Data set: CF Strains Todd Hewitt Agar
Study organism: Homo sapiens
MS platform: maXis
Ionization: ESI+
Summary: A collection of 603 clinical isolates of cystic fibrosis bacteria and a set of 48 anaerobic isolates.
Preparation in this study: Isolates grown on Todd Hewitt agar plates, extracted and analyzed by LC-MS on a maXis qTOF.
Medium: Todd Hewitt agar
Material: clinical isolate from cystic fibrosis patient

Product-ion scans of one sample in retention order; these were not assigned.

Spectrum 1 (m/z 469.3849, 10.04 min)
111.1161[50];
112.0653[71];
182.8992[54];
184.8924[52];
202.1177[61];
254.2431[53];
314.6649[63];
320.9980[53];
404.8592[59];
425.2819[55];
427.3259[87];
466.3452[55];
467.3684[51];
469.3878[1000]

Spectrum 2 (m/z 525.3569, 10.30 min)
85.1002[631];
131.9995[631];
132.1069[845];
135.0015[691];
154.0872[691];
184.8889[595];
184.9403[678];
274.1044[607];
286.1582[786];
305.0045[607];
383.2447[619];
465.3429[619];
522.5887[1000];
523.3918[643]

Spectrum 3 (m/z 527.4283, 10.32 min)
101.0695[75];
132.9870[70];
223.9057[76];
226.1482[71];
239.1517[68];
244.8387[83];
267.0771[65];
309.1672[71];
369.2786[82];
389.8889[69];
435.0289[87];
444.7727[66];
524.3975[75];
527.4264[1000]

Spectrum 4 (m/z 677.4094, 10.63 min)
95.0482[186];
107.0857[189];
135.0103[151];
157.1143[139];
227.1950[130];
325.2746[198];
343.2087[132];
356.0544[160];
371.2320[153];
618.4975[158];
669.6748[139];
675.4194[281];
675.4525[196];
677.4041[1000]

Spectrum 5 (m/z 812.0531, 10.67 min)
55.0645[288];
87.0444[699];
145.0843[336];
200.1181[725];
203.1264[1000];
233.1727[406];
235.1625[319];
260.9426[323];
261.1665[708];
262.1804[367];
617.5175[301];
643.5222[419];
664.5148[327];
812.0544[397]

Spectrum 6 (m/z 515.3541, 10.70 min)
103.0434[146];
136.0495[133];
235.1685[160];
246.2462[188];
256.2623[501];
257.2646[153];
281.0323[135];
284.2653[130];
512.0201[174];
512.2990[160];
512.4979[265];
513.3209[213];
513.3878[128];
515.3568[1000]

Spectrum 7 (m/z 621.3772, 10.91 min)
101.0595[76];
263.1925[193];
279.8643[72];
313.1799[1000];
314.1831[229];
314.2387[73];
315.1711[85];
553.3900[479];
554.3920[296];
554.4543[111];
555.3877[98];
618.5044[81];
619.3632[345];
619.4556[79]

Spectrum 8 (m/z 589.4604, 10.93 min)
87.0420[157];
130.1536[101];
166.0875[103];
176.0578[120];
176.0815[103];
216.9199[113];
273.0913[103];
313.2138[126];
382.8785[105];
502.1634[111];
505.0363[111];
531.3760[113];
579.0683[105];
587.5471[1000]

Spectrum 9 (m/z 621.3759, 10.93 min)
263.1969[65];
296.2632[61];
313.1804[1000];
314.1822[192];
315.1911[98];
338.3398[89];
480.7163[76];
532.9857[75];
553.3891[639];
553.4837[61];
554.3915[219];
555.3836[99];
573.3540[85];
619.3675[238]

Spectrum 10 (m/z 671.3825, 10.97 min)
98.9168[113];
250.1993[120];
277.1309[114];
281.2930[111];
348.2294[133];
376.9315[122];
553.3852[148];
617.9117[131];
646.9200[120];
658.1934[158];
663.6412[109];
669.1938[111];
669.4290[287];
671.3866[1000]

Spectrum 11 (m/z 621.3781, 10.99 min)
140.9577[133];
154.9814[197];
163.0298[137];
222.8803[150];
311.3307[155];
313.1779[608];
348.0506[135];
383.9565[159];
553.3892[487];
554.3992[246];
555.4387[148];
573.3624[133];
574.3608[195];
619.3650[1000]

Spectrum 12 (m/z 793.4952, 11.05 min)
132.1024[142];
157.1274[119];
298.9455[113];
305.2372[113];
311.2261[113];
316.2119[115];
367.1350[138];
420.8870[132];
511.4187[123];
549.4779[152];
553.3976[136];
554.3870[202];
663.4568[156];
793.4940[1000]
